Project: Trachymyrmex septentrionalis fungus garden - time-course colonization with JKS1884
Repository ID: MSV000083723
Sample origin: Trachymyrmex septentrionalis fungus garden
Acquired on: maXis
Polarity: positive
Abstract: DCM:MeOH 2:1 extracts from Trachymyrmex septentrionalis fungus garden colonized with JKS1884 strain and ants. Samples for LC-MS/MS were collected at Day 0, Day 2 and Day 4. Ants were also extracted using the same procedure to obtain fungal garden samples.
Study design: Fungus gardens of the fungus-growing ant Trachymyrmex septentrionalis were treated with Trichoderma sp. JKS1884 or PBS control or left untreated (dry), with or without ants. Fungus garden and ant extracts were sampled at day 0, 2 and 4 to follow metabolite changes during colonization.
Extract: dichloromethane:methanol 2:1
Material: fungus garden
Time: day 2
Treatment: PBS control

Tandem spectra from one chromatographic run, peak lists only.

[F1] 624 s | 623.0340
- [289.9439,10]
- [291.9380,10]
- [300.3263,70]
- [301.3349,16]
- [351.9615,16]
- [393.9691,31]
- [413.9771,21]
- [414.9696,9]
- [415.9757,13]
- [455.9891,30]
- [475.9897,46]
- [477.9876,51]
- [540.0033,77]
- [540.9936,13]
- [558.0128,23]
- [620.6359,9]
- [620.7060,32]
- [623.0340,100]

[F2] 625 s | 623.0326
- [289.9438,11]
- [291.9374,11]
- [300.3258,77]
- [331.9471,12]
- [351.9557,19]
- [352.9382,13]
- [393.9708,19]
- [413.9770,19]
- [415.9754,18]
- [455.9880,22]
- [475.9928,32]
- [477.9836,40]
- [540.0052,100]
- [541.0049,14]
- [558.0090,29]
- [620.7019,65]
- [621.4183,11]
- [623.0309,90]

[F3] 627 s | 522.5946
- [193.0907,6]
- [201.0151,4]
- [256.2636,4]
- [267.2639,4]
- [268.3019,22]
- [270.3174,10]
- [295.2976,4]
- [295.3211,5]
- [296.3367,11]
- [300.3299,6]
- [324.3535,4]
- [328.3289,7]
- [328.3609,14]
- [356.3500,4]
- [507.4307,4]
- [507.5840,4]
- [520.5771,8]
- [522.5955,100]

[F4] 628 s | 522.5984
- [168.0621,6]
- [189.0009,5]
- [199.0202,5]
- [239.2423,5]
- [250.1136,6]
- [268.2958,20]
- [270.3112,13]
- [271.1545,5]
- [296.3314,24]
- [328.3590,12]
- [329.3607,7]
- [340.4024,5]
- [345.1640,6]
- [393.1071,5]
- [506.5520,11]
- [519.3629,6]
- [520.5769,5]
- [522.5930,100]

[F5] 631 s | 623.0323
- [125.9949,12]
- [287.9503,8]
- [290.0034,8]
- [300.3253,88]
- [301.3315,17]
- [351.9680,13]
- [373.9630,9]
- [393.9731,20]
- [413.9803,12]
- [415.9825,9]
- [455.9793,18]
- [475.9948,16]
- [477.9907,44]
- [540.0063,94]
- [558.0164,27]
- [620.7070,49]
- [621.4097,8]
- [623.0317,100]

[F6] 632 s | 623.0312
- [204.9772,11]
- [289.9426,17]
- [300.3257,100]
- [301.3310,15]
- [331.9527,11]
- [352.9517,12]
- [373.9621,11]
- [393.9728,26]
- [413.9756,14]
- [415.9691,15]
- [455.9968,12]
- [475.9907,24]
- [477.9897,34]
- [540.0031,93]
- [541.0203,18]
- [558.0170,43]
- [620.7012,65]
- [623.0317,85]

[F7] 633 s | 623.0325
- [269.9410,11]
- [287.9470,16]
- [289.9384,13]
- [290.9257,10]
- [300.3250,72]
- [301.3328,11]
- [331.9521,17]
- [351.9586,11]
- [393.9626,17]
- [413.9723,13]
- [415.9697,16]
- [455.9845,24]
- [475.9899,28]
- [477.9896,46]
- [540.0062,100]
- [558.0172,39]
- [620.7018,65]
- [623.0336,72]

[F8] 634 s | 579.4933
- [97.1124,3]
- [111.1200,2]
- [177.0939,2]
- [226.2659,3]
- [270.3173,2]
- [282.2811,4]
- [282.3185,3]
- [295.2975,3]
- [296.3269,4]
- [300.3260,16]
- [315.1653,2]
- [323.1699,2]
- [323.3250,2]
- [324.3618,3]
- [562.6269,4]
- [576.3959,2]
- [576.6539,4]
- [579.4923,100]

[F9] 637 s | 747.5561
- [124.9396,8]
- [184.0730,7]
- [207.1059,12]
- [267.1302,6]
- [378.3167,6]
- [433.2633,6]
- [433.3065,100]
- [434.2744,9]
- [434.3114,33]
- [435.3177,6]
- [476.2888,7]
- [492.3217,22]
- [505.3345,8]
- [617.4180,61]
- [618.4252,15]
- [707.4886,6]
- [729.5473,7]
- [745.5372,7]

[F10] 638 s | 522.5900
- [179.0678,5]
- [183.1784,6]
- [223.0939,4]
- [224.9986,4]
- [242.2815,5]
- [267.2621,5]
- [268.2945,31]
- [270.3056,5]
- [282.3134,8]
- [284.3313,5]
- [296.2874,5]
- [296.3313,8]
- [310.3181,6]
- [310.3509,7]
- [328.3611,16]
- [404.3468,6]
- [520.5875,9]
- [522.5937,100]

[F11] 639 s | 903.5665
- [460.2184,16]
- [461.2274,16]
- [492.2492,22]
- [515.2209,10]
- [519.2408,19]
- [520.2457,100]
- [521.2545,22]
- [548.2811,8]
- [549.2850,11]
- [575.2650,8]
- [606.2827,81]
- [607.2903,24]
- [635.2880,12]
- [885.5436,13]
- [886.5327,16]
- [886.5765,18]
- [887.5714,8]
- [903.5641,71]

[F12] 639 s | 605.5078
- [139.0722,4]
- [155.0148,4]
- [159.0829,4]
- [265.2551,3]
- [267.2684,10]
- [296.2903,4]
- [296.3340,3]
- [328.3547,5]
- [566.1987,4]
- [579.4154,4]
- [588.6508,5]
- [590.6805,4]
- [603.3767,4]
- [605.5075,100]

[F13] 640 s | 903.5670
- [460.2254,12]
- [461.2266,9]
- [492.2492,19]
- [493.2570,8]
- [505.2177,11]
- [515.2422,10]
- [519.2431,23]
- [520.2434,100]
- [521.2529,28]
- [548.2762,17]
- [575.2635,11]
- [593.2762,11]
- [606.2837,78]
- [607.2830,25]
- [635.2874,14]
- [885.5530,11]
- [886.5574,12]
- [903.5633,56]

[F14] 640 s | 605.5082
- [161.1330,4]
- [163.0718,4]
- [267.2697,6]
- [281.2987,3]
- [282.3139,3]
- [284.3366,5]
- [285.3471,4]
- [296.3256,3]
- [323.3343,4]
- [327.4030,3]
- [328.3503,6]
- [340.3975,4]
- [352.3986,5]
- [353.3883,6]
- [521.0574,4]
- [603.4837,6]
- [603.5245,4]
- [605.5096,100]

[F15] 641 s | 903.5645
- [460.2257,24]
- [461.2282,24]
- [492.2511,28]
- [493.2561,10]
- [505.2220,11]
- [519.2363,33]
- [520.2444,88]
- [521.2485,34]
- [548.2648,17]
- [575.2652,17]
- [576.2726,10]
- [593.2660,12]
- [606.2836,100]
- [607.2875,32]
- [635.2824,24]
- [885.5678,9]
- [886.5684,18]
- [903.5623,96]

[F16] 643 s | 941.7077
- [335.2226,25]
- [461.3632,21]
- [541.3846,16]
- [611.4733,18]
- [684.4931,30]
- [701.5032,31]
- [702.5008,17]
- [713.5099,17]
- [765.5382,65]
- [766.5291,18]
- [767.5339,18]
- [835.6072,52]
- [836.6213,19]
- [853.6128,100]
- [854.6196,60]
- [855.6376,21]
- [923.7049,19]
- [941.7086,22]

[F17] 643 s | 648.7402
- [123.1152,5]
- [137.0640,4]
- [209.1139,9]
- [281.1320,4]
- [282.3168,5]
- [323.3369,5]
- [328.3268,5]
- [328.3547,10]
- [339.2981,4]
- [340.3945,7]
- [357.1356,5]
- [392.3585,5]
- [486.4034,5]
- [545.2963,5]
- [646.7191,9]
- [648.7350,100]

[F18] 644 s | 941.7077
- [335.2196,41]
- [461.3646,30]
- [541.3864,25]
- [629.4774,30]
- [641.4818,20]
- [671.4832,23]
- [684.5086,19]
- [701.5042,46]
- [713.5056,22]
- [740.5884,19]
- [765.5329,52]
- [766.5331,39]
- [835.6078,50]
- [836.6188,26]
- [853.6182,100]
- [854.6143,78]
- [923.6960,22]
- [941.7065,20]

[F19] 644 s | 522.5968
- [139.0867,4]
- [193.1211,4]
- [207.0776,6]
- [240.2432,5]
- [268.3005,15]
- [270.3173,10]
- [282.3294,3]
- [291.9760,4]
- [296.3309,14]
- [299.0595,4]
- [305.1334,5]
- [328.3551,17]
- [356.3864,5]
- [376.2475,4]
- [412.1383,4]
- [519.2766,4]
- [520.5908,7]
- [522.5912,100]

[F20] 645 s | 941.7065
- [240.0620,39]
- [335.2178,44]
- [377.2645,31]
- [461.3592,28]
- [629.4705,38]
- [683.4999,26]
- [701.4964,73]
- [724.5275,36]
- [740.5916,26]
- [741.5222,31]
- [742.5315,25]
- [765.5217,39]
- [812.6153,25]
- [835.6081,42]
- [836.6003,28]
- [853.6182,100]
- [854.6172,52]
- [941.7134,38]

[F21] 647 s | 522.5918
- [171.0538,5]
- [185.9688,5]
- [240.1789,5]
- [268.3006,22]
- [269.3058,8]
- [270.2731,5]
- [270.3204,5]
- [282.3223,10]
- [285.3258,4]
- [296.3320,8]
- [297.3270,5]
- [300.3175,7]
- [310.3496,4]
- [328.3489,14]
- [329.3555,6]
- [506.5494,6]
- [520.5905,7]
- [522.5965,100]

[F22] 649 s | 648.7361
- [124.0806,5]
- [191.1119,9]
- [217.0848,6]
- [228.0596,6]
- [328.3546,14]
- [329.3589,6]
- [340.3937,11]
- [349.2636,6]
- [505.3640,7]
- [589.4708,6]
- [646.7179,12]
- [648.7330,100]

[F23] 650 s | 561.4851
- [181.0851,6]
- [205.1168,4]
- [242.2445,4]
- [256.3097,4]
- [262.1209,4]
- [267.2694,5]
- [281.2358,6]
- [284.2932,6]
- [284.3305,15]
- [312.3678,6]
- [376.9938,4]
- [388.4514,4]
- [558.5268,4]
- [559.1051,4]
- [559.3548,5]
- [559.4082,7]
- [559.5160,28]
- [561.4850,100]

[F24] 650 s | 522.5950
- [95.0925,6]
- [179.0989,5]
- [183.1824,5]
- [198.2219,6]
- [254.2863,6]
- [268.3063,25]
- [279.1588,5]
- [296.3003,7]
- [296.3305,14]
- [297.2404,7]
- [310.3406,8]
- [311.3542,6]
- [312.3622,5]
- [328.3560,18]
- [329.3629,6]
- [506.5229,5]
- [519.2661,8]
- [522.5896,100]

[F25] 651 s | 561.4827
- [97.1021,6]
- [310.3280,4]
- [312.3643,7]
- [559.3611,6]
- [559.4272,9]
- [559.5177,14]
- [561.4850,100]

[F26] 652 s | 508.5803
- [162.0960,1]
- [254.2887,1]
- [256.3004,2]
- [272.2883,1]
- [283.2768,1]
- [284.3304,4]
- [285.3329,1]
- [338.3772,2]
- [339.3745,1]
- [356.3849,11]
- [357.3870,2]
- [506.3306,1]
- [506.5409,1]
- [506.5728,1]
- [508.5789,100]

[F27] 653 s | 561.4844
- [284.3315,6]
- [382.2067,6]
- [559.3135,7]
- [559.4125,10]
- [559.5164,31]
- [561.4824,100]

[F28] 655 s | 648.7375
- [121.0595,4]
- [152.1061,4]
- [184.0722,4]
- [192.1113,4]
- [217.1247,4]
- [223.0676,4]
- [241.0799,4]
- [328.3297,4]
- [366.3630,4]
- [532.9775,4]
- [563.3920,4]
- [609.0820,4]
- [632.7176,6]
- [646.5012,4]
- [648.7408,100]

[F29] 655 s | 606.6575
- [109.1047,6]
- [267.2702,10]
- [284.3344,7]
- [291.1596,6]
- [296.3276,18]
- [300.3298,6]
- [303.1313,5]
- [307.1114,6]
- [323.3265,8]
- [328.3573,11]
- [340.3973,5]
- [352.3817,8]
- [353.3956,11]
- [520.5518,6]
- [590.6546,8]
- [604.6692,7]
- [604.8943,8]
- [606.6564,100]

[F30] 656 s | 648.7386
- [125.0263,6]
- [197.0768,4]
- [225.0576,5]
- [241.2333,5]
- [255.1119,4]
- [282.3177,9]
- [284.2950,5]
- [328.3587,9]
- [338.3796,5]
- [340.3902,5]
- [357.3838,5]
- [369.1910,5]
- [379.1676,4]
- [580.4114,4]
- [646.7400,5]
- [648.7356,100]

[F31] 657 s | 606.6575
- [222.0075,7]
- [270.3201,8]
- [284.3327,9]
- [294.3038,7]
- [296.3292,9]
- [310.3124,6]
- [323.3323,5]
- [325.3280,6]
- [328.3611,7]
- [340.3503,6]
- [340.3949,6]
- [352.3864,10]
- [378.4114,5]
- [405.1584,7]
- [487.4458,7]
- [541.3045,5]
- [604.6581,5]
- [606.6511,100]

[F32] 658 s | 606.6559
- [97.0818,5]
- [267.2654,15]
- [268.2690,9]
- [282.3228,5]
- [284.3329,8]
- [296.3359,8]
- [323.3325,6]
- [324.3316,11]
- [328.3571,7]
- [340.3835,6]
- [352.3881,15]
- [368.3913,6]
- [420.3145,6]
- [464.5166,5]
- [540.9796,5]
- [590.6539,6]
- [604.6592,6]
- [606.6537,100]

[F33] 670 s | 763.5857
- [119.0517,10]
- [138.1408,10]
- [149.1333,10]
- [184.0740,14]
- [207.0987,10]
- [247.1302,29]
- [317.2787,16]
- [335.2282,14]
- [393.3507,11]
- [412.3672,10]
- [450.3734,10]
- [451.3529,100]
- [452.3534,24]
- [657.4915,9]
- [675.5004,18]
- [676.5003,11]
- [677.5022,13]
- [761.5879,12]

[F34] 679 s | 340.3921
- [338.1703,5]
- [340.3928,100]

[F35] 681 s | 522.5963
- [177.0929,5]
- [202.1747,5]
- [209.1067,4]
- [256.2430,5]
- [268.2943,19]
- [269.2986,6]
- [270.3160,13]
- [282.3351,5]
- [296.3301,27]
- [298.3478,5]
- [321.1389,6]
- [324.3857,5]
- [328.3587,21]
- [329.3703,5]
- [356.3922,7]
- [519.2756,5]
- [520.5812,10]
- [522.5946,100]

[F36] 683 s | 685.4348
- [198.0810,6]
- [202.1677,6]
- [247.1635,6]
- [249.1483,7]
- [310.3478,6]
- [312.2923,7]
- [375.2147,5]
- [397.2218,6]
- [454.3148,5]
- [551.0547,10]
- [683.4179,10]
- [683.5632,6]
- [685.4334,100]

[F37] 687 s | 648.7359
- [193.0866,5]
- [261.1372,6]
- [328.3563,5]
- [329.3606,11]
- [340.3944,9]
- [347.0462,4]
- [587.9931,4]
- [645.5580,4]
- [646.7269,11]
- [648.7347,100]

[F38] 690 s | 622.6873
- [143.1480,4]
- [282.2826,5]
- [282.3127,3]
- [291.9415,4]
- [300.3266,100]
- [301.3281,29]
- [302.3289,9]
- [352.4009,4]
- [356.3835,5]
- [393.9743,4]
- [468.5219,5]
- [477.9867,11]
- [537.6000,3]
- [540.0026,16]
- [558.0165,5]
- [619.6918,5]
- [620.3601,5]
- [620.7054,45]

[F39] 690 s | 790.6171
- [120.9924,4]
- [125.0967,5]
- [146.0264,5]
- [161.0598,4]
- [176.0350,4]
- [184.0739,18]
- [301.0945,4]
- [340.2850,6]
- [369.1869,5]
- [420.2668,29]
- [421.2780,5]
- [575.3939,5]
- [588.5433,6]
- [602.5228,4]
- [722.5472,6]
- [722.6331,100]
- [723.6354,38]
- [724.6358,20]

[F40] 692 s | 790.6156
- [109.1102,4]
- [124.0974,4]
- [171.0592,3]
- [184.0750,7]
- [269.1114,4]
- [340.2770,5]
- [367.1092,4]
- [420.2656,28]
- [421.2717,6]
- [547.4144,3]
- [588.5482,4]
- [685.4233,3]
- [722.5031,4]
- [722.6323,100]
- [723.5468,3]
- [723.6306,52]
- [724.6313,12]
- [725.6230,8]

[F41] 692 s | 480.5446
- [111.0491,6]
- [123.1206,5]
- [177.0914,5]
- [193.1138,8]
- [206.0529,6]
- [227.2165,5]
- [256.2733,5]
- [285.1093,5]
- [328.3516,6]
- [338.3761,7]
- [356.3904,18]
- [357.4002,5]
- [480.5487,100]

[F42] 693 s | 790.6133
- [118.9776,6]
- [125.0008,6]
- [125.0922,7]
- [146.9812,6]
- [147.0073,7]
- [162.0541,7]
- [164.0056,7]
- [184.0757,27]
- [228.0853,7]
- [268.1243,6]
- [350.1768,5]
- [420.2689,27]
- [435.2425,7]
- [562.9678,5]
- [662.4714,5]
- [722.6256,100]
- [723.6293,75]
- [724.6370,16]

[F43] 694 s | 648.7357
- [177.0203,5]
- [181.0614,4]
- [233.1247,5]
- [305.1346,5]
- [313.1633,4]
- [328.3564,17]
- [338.3793,4]
- [340.3896,6]
- [364.3501,4]
- [559.3820,5]
- [646.5129,4]
- [646.7047,5]
- [648.7343,100]

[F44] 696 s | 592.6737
- [115.9674,1]
- [133.1064,1]
- [142.1279,1]
- [194.1114,1]
- [228.2236,1]
- [270.3199,1]
- [272.2893,2]
- [273.3052,1]
- [284.3292,4]
- [285.3300,1]
- [289.0091,1]
- [300.3314,1]
- [340.3942,3]
- [368.3850,1]
- [369.1534,1]
- [508.5963,1]
- [590.6636,7]
- [592.6724,100]

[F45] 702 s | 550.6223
- [161.1290,6]
- [170.1926,7]
- [227.0214,6]
- [256.3048,6]
- [267.2701,7]
- [284.3335,15]
- [296.2952,9]
- [296.3281,56]
- [297.3307,11]
- [298.3624,6]
- [300.3184,6]
- [356.3805,25]
- [366.2668,6]
- [381.1642,6]
- [489.3152,6]
- [535.5975,7]
- [548.6004,12]
- [550.6253,100]

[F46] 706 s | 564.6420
- [158.9762,1]
- [257.3067,1]
- [282.2783,3]
- [284.3322,2]
- [285.3238,1]
- [300.2852,1]
- [309.3240,1]
- [310.3046,2]
- [310.3451,1]
- [311.3203,1]
- [312.3615,2]
- [326.3915,1]
- [328.3489,2]
- [357.4067,1]
- [524.9808,1]
- [562.3917,1]
- [562.6338,2]
- [564.6423,100]

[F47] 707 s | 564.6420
- [166.1007,1]
- [226.9606,1]
- [275.0516,1]
- [281.2915,1]
- [282.2744,2]
- [282.3263,1]
- [284.3338,2]
- [298.3711,1]
- [299.3002,2]
- [310.3109,3]
- [312.3672,1]
- [323.0150,1]
- [328.3576,6]
- [329.3633,1]
- [340.4029,1]
- [354.9791,1]
- [562.6332,3]
- [564.6413,100]

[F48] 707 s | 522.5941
- [131.0132,4]
- [135.0022,5]
- [167.0474,4]
- [169.0529,5]
- [204.0651,5]
- [225.0097,4]
- [254.2801,6]
- [268.2937,5]
- [270.3209,11]
- [282.3149,8]
- [286.3095,4]
- [296.3271,18]
- [328.3526,7]
- [427.1894,4]
- [507.5620,4]
- [520.5912,6]
- [521.0580,4]
- [522.5927,100]

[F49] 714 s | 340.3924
- [171.0106,5]
- [174.0134,5]
- [180.0835,5]
- [191.0269,5]
- [282.1551,7]
- [338.3696,10]
- [340.3920,100]

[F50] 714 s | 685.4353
- [146.9808,4]
- [190.0363,6]
- [192.1187,4]
- [207.0936,5]
- [267.2214,5]
- [273.1163,5]
- [283.1479,5]
- [297.0851,5]
- [433.0542,4]
- [474.9550,5]
- [608.3925,5]
- [619.0040,6]
- [682.5746,5]
- [683.4503,6]
- [683.5428,7]
- [683.6386,5]
- [685.4363,100]

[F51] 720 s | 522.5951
- [95.0900,5]
- [158.9630,5]
- [169.0108,5]
- [184.9800,5]
- [195.0699,4]
- [205.0836,5]
- [225.0398,5]
- [268.2982,20]
- [270.3210,5]
- [271.3193,6]
- [296.3388,9]
- [310.3473,5]
- [318.1873,4]
- [328.3571,12]
- [329.3536,4]
- [520.2680,4]
- [520.5903,12]
- [522.5950,100]

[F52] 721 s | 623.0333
- [204.9784,9]
- [282.3125,9]
- [300.3227,100]
- [301.3306,30]
- [312.3673,10]
- [316.9459,10]
- [393.9684,13]
- [395.9520,11]
- [455.9917,17]
- [475.9927,11]
- [477.9852,46]
- [540.0048,85]
- [541.0281,9]
- [558.0044,21]
- [559.0255,8]
- [620.7018,75]
- [621.4250,12]
- [623.0296,63]

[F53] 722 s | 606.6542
- [156.1800,7]
- [267.2700,16]
- [282.3102,7]
- [296.3336,8]
- [298.3116,7]
- [322.3451,7]
- [323.3161,9]
- [328.3922,8]
- [331.1465,7]
- [351.1758,7]
- [352.3957,10]
- [370.3685,8]
- [370.4336,6]
- [410.1573,7]
- [462.9793,6]
- [592.6492,6]
- [603.4330,7]
- [606.6559,100]

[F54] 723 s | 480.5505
- [228.2748,5]
- [281.0688,4]
- [300.3315,4]
- [328.3546,14]
- [329.3570,5]
- [337.1976,4]
- [339.3879,4]
- [345.1594,4]
- [356.3800,6]
- [464.5343,4]
- [480.5475,100]

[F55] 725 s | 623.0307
- [125.9979,12]
- [208.9634,9]
- [289.9465,19]
- [300.3221,65]
- [301.3314,24]
- [331.9541,23]
- [393.9807,16]
- [413.9788,15]
- [415.9780,18]
- [455.9910,19]
- [475.9941,18]
- [477.9871,30]
- [540.0077,100]
- [541.0042,16]
- [558.0179,17]
- [620.7080,61]
- [621.4094,17]
- [623.0338,68]

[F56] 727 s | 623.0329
- [125.9960,17]
- [300.3241,32]
- [331.9615,16]
- [351.9610,11]
- [393.9693,32]
- [395.9648,8]
- [413.9791,15]
- [415.9721,14]
- [455.9903,18]
- [457.9828,11]
- [475.9943,27]
- [477.9869,33]
- [540.0079,81]
- [541.0177,7]
- [558.0151,24]
- [620.7097,35]
- [621.4280,9]
- [623.0303,100]

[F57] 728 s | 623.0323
- [289.9450,8]
- [290.9293,9]
- [300.3244,13]
- [331.9533,7]
- [351.9593,8]
- [353.9601,9]
- [393.9710,20]
- [413.9796,11]
- [415.9751,14]
- [455.9911,18]
- [457.9895,10]
- [475.9933,24]
- [477.9901,40]
- [540.0048,94]
- [541.0065,12]
- [558.0154,31]
- [620.7080,13]
- [623.0328,100]

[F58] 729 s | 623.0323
- [289.9428,7]
- [291.9384,5]
- [300.3258,6]
- [329.9567,5]
- [331.9543,11]
- [351.9561,7]
- [393.9667,18]
- [413.9779,17]
- [415.9700,12]
- [455.9911,13]
- [475.9910,21]
- [477.9849,40]
- [540.0058,95]
- [541.0065,7]
- [542.0120,5]
- [558.0146,28]
- [620.7138,6]
- [623.0317,100]

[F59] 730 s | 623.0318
- [125.9973,9]
- [269.9400,8]
- [289.9440,11]
- [291.9351,6]
- [329.9621,6]
- [331.9524,13]
- [351.9615,6]
- [393.9733,20]
- [413.9741,15]
- [415.9719,14]
- [455.9865,18]
- [457.9825,7]
- [475.9912,19]
- [477.9899,37]
- [540.0061,100]
- [541.0143,7]
- [558.0157,37]
- [623.0318,88]

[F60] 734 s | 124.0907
- [96.0889,2]
- [107.0657,7]
- [108.0686,6]
- [120.0833,2]
- [121.0928,8]
- [122.0998,15]
- [124.0901,100]

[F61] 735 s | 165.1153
- [95.0671,14]
- [96.0751,12]
- [106.0697,8]
- [107.0661,55]
- [108.0877,7]
- [113.0365,5]
- [122.0808,6]
- [123.0915,26]
- [124.0912,100]
- [125.0939,14]
- [137.0843,5]
- [148.0878,22]
- [155.0830,7]
- [163.1012,38]

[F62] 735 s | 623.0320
- [269.9367,7]
- [287.9468,4]
- [291.9387,5]
- [331.9503,12]
- [351.9644,7]
- [373.9578,7]
- [393.9701,19]
- [395.9693,5]
- [413.9767,12]
- [415.9710,14]
- [455.9899,17]
- [475.9928,22]
- [477.9877,32]
- [540.0064,100]
- [541.0074,13]
- [558.0190,28]
- [559.0217,5]
- [623.0323,82]

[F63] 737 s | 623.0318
- [125.9948,5]
- [287.9483,5]
- [289.9460,7]
- [331.9508,16]
- [333.9460,6]
- [351.9593,8]
- [373.9676,7]
- [393.9698,18]
- [413.9756,17]
- [415.9712,17]
- [455.9902,20]
- [457.9831,5]
- [475.9933,22]
- [477.9883,35]
- [540.0067,94]
- [541.0051,9]
- [558.0179,34]
- [623.0315,100]

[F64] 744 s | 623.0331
- [269.9379,5]
- [287.9455,5]
- [289.9443,7]
- [291.9395,5]
- [331.9520,12]
- [351.9580,8]
- [393.9700,23]
- [413.9760,16]
- [415.9725,17]
- [455.9879,20]
- [457.9808,8]
- [475.9926,24]
- [477.9872,41]
- [478.9892,6]
- [540.0048,100]
- [541.0062,12]
- [558.0169,38]
- [623.0319,99]

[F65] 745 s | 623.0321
- [125.9946,4]
- [289.9437,8]
- [290.9265,4]
- [331.9532,14]
- [351.9589,10]
- [353.9539,4]
- [393.9687,23]
- [395.9663,4]
- [413.9773,15]
- [415.9707,14]
- [455.9865,19]
- [457.9811,8]
- [475.9929,24]
- [477.9886,38]
- [540.0053,100]
- [541.0084,11]
- [558.0161,35]
- [623.0314,79]

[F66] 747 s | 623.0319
- [287.9455,5]
- [289.9446,7]
- [291.9389,5]
- [331.9540,11]
- [351.9583,7]
- [353.9555,5]
- [373.9644,5]
- [393.9693,24]
- [413.9759,17]
- [415.9745,13]
- [455.9875,20]
- [457.9818,7]
- [475.9938,21]
- [477.9885,40]
- [540.0052,100]
- [541.0075,11]
- [558.0159,36]
- [623.0314,97]

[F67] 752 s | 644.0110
- [196.9840,6]
- [214.9181,7]
- [226.8722,6]
- [232.9320,8]
- [261.0163,7]
- [268.9309,7]
- [284.8873,6]
- [356.1271,6]
- [359.0155,6]
- [368.8887,7]
- [376.8678,7]
- [389.7330,9]
- [450.7463,6]
- [475.7864,7]
- [512.6648,6]
- [602.0178,8]
- [622.0138,18]
- [644.0108,100]

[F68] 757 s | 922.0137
- [233.0225,4]
- [242.8645,4]
- [280.9939,3]
- [282.8808,5]
- [284.8672,4]
- [295.9157,4]
- [319.8215,5]
- [323.9101,4]
- [456.7661,4]
- [476.2822,4]
- [602.0170,7]
- [622.0343,21]
- [697.9966,3]
- [705.9871,4]
- [783.0306,3]
- [791.9753,5]
- [870.5112,4]
- [922.0153,100]

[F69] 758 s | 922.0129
- [100.9711,4]
- [228.9726,4]
- [250.9407,5]
- [253.8944,4]
- [277.1406,5]
- [301.1387,4]
- [344.8658,4]
- [485.6736,5]
- [519.8623,5]
- [622.0273,14]
- [622.9788,4]
- [623.0281,5]
- [703.6258,5]
- [705.9861,10]
- [709.9768,4]
- [737.5847,6]
- [835.0448,4]
- [922.0131,100]

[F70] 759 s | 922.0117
- [203.1831,5]
- [266.9185,5]
- [285.8782,4]
- [488.7002,4]
- [494.8301,5]
- [564.6928,6]
- [601.1966,5]
- [622.0305,14]
- [623.0306,7]
- [645.8438,4]
- [691.9449,5]
- [706.0044,4]
- [735.2293,5]
- [773.4695,5]
- [803.8345,6]
- [834.8254,5]
- [853.8967,5]
- [922.0220,100]

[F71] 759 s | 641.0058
- [187.9660,6]
- [250.9393,9]
- [266.9142,9]
- [352.9143,6]
- [386.3232,6]
- [403.8400,7]
- [493.6850,6]
- [501.8527,6]
- [502.8613,7]
- [512.3646,7]
- [517.9860,7]
- [542.0055,10]
- [570.9283,6]
- [582.0018,9]
- [602.0169,100]
- [603.0374,10]
- [622.0250,21]
- [641.0066,19]

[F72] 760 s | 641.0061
- [179.0985,8]
- [209.9868,10]
- [224.9268,9]
- [250.9435,14]
- [332.9461,8]
- [333.8453,8]
- [403.8938,8]
- [415.9636,8]
- [517.9967,8]
- [520.0034,8]
- [541.9948,9]
- [553.3970,8]
- [582.0251,10]
- [602.0173,100]
- [603.0214,14]
- [622.0184,10]
- [622.0968,8]
- [637.9844,8]

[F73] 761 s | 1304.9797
- [218.1266,6]
- [607.7939,7]
- [622.0419,37]
- [623.0289,10]
- [683.9534,28]
- [701.9631,100]
- [702.9628,32]
- [703.9593,68]
- [704.9662,7]
- [711.9260,9]
- [711.9785,11]
- [728.5944,5]
- [729.9419,6]
- [863.0419,6]
- [906.7472,6]
- [931.4097,5]
- [936.6436,6]
- [1304.9622,32]

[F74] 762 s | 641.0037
- [210.9229,6]
- [289.9188,7]
- [313.2752,5]
- [403.0000,6]
- [408.8911,7]
- [450.2563,6]
- [475.6883,8]
- [490.8399,5]
- [518.0081,7]
- [520.2617,6]
- [540.0200,6]
- [582.0248,6]
- [602.0222,100]
- [603.0237,21]
- [604.0859,7]
- [619.8694,7]
- [622.0347,17]
- [640.9949,29]
